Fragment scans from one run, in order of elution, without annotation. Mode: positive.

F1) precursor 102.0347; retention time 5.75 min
79.020: 984; 84.957: 955; 88.024: 867; 97.028: 999

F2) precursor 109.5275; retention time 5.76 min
87.003: 999; 88.020: 715; 97.028: 925

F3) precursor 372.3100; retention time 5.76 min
85.030: 119; 129.062: 67; 133.086: 102; 144.099: 108; 184.071: 111; 202.206: 65; 210.977: 60; 227.136: 91; 244.975: 84; 245.230: 65; 268.258: 70; 269.136: 81; 291.902: 91; 304.898: 71; 313.177: 95; 313.240: 102; 314.238: 81; 323.065: 68; 337.241: 60; 338.238: 84; 342.846: 46; 345.250: 38; 354.733: 65; 369.137: 87; 369.302: 102; 370.074: 57; 370.293: 222; 372.311: 999

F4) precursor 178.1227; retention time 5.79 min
88.970: 361; 119.050: 367; 120.047: 283; 122.082: 205; 135.919: 271; 172.187: 175; 178.125: 999

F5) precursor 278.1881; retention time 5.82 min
91.049: 312; 149.022: 800; 165.050: 255; 173.057: 369; 186.040: 574; 204.090: 354; 205.089: 418; 207.046: 305; 211.090: 156; 218.116: 361; 232.121: 439; 234.133: 283; 235.114: 446; 236.008: 319; 237.179: 290; 245.115: 92; 250.991: 163; 278.186: 999

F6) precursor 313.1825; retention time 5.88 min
85.100: 397; 105.069: 208; 135.118: 228; 143.103: 135; 145.101: 239; 149.057: 127; 170.195: 285; 176.064: 116; 178.127: 270; 181.084: 162; 183.102: 247; 187.110: 189; 191.186: 255; 212.136: 251; 213.003: 189; 221.201: 235; 241.194: 251; 243.214: 208; 245.074: 170; 252.938: 158; 253.125: 166; 259.205: 120; 261.222: 185; 274.860: 181; 277.232: 166; 290.914: 197; 295.202: 208; 296.289: 189; 297.241: 197; 311.157: 158; 313.183: 999

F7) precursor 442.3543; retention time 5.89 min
83.050: 260; 85.100: 250; 95.087: 285; 130.049: 311; 143.106: 82; 144.104: 184; 163.013: 143; 173.148: 311; 211.136: 138; 226.184: 245; 233.221: 214; 256.090: 301; 263.234: 189; 265.778: 87; 283.171: 240; 291.233: 178; 292.224: 107; 321.245: 214; 329.200: 178; 357.146: 235; 365.274: 158; 389.049: 204; 392.180: 235; 406.168: 290; 418.869: 148; 423.324: 204; 423.389: 255; 424.056: 107; 424.322: 189; 425.170: 199; 425.252: 301; 426.967: 224; 428.160: 194; 438.213: 173; 440.342: 392; 442.355: 999

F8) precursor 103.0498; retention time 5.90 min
88.023: 999; 91.299: 145; 99.526: 606; 103.050: 931

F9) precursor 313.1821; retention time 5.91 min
91.052: 326; 125.054: 255; 147.109: 337; 149.061: 467; 159.008: 266; 196.202: 282; 213.099: 250; 225.043: 190; 229.204: 92; 256.119: 271; 266.290: 250; 278.289: 168; 280.798: 98; 296.238: 206; 296.292: 331; 296.337: 266; 297.301: 543; 301.685: 342; 313.181: 999

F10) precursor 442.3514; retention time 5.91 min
80.949: 363; 90.975: 303; 113.094: 239; 137.097: 219; 144.101: 234; 154.928: 328; 157.046: 169; 173.154: 244; 175.147: 159; 183.061: 204; 195.101: 234; 201.167: 278; 210.083: 253; 239.142: 144; 263.172: 104; 263.247: 214; 270.854: 303; 338.311: 239; 355.141: 169; 357.137: 109; 359.142: 278; 378.163: 149; 380.168: 134; 387.146: 308; 399.171: 169; 402.171: 134; 418.182: 149; 422.330: 189; 423.335: 184; 425.310: 234; 427.304: 159; 428.164: 353; 438.159: 209; 438.938: 253; 440.338: 219; 442.353: 999

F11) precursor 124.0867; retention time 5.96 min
107.065: 152; 124.087: 999

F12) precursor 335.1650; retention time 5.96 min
95.062: 934; 135.042: 884; 162.050: 377; 172.080: 999; 191.082: 934; 200.032: 672; 208.817: 606; 219.119: 835; 236.115: 802; 263.211: 884; 289.022: 639; 293.201: 917; 298.899: 475; 333.208: 508

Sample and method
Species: Homo sapiens
Instrument: maXis
Sample: treatment: common beauty products applied; time: week 4; method: C18 positive ESI, maXis Q-TOF; material: skin swab, Armpit; clinical group: healthy
Title: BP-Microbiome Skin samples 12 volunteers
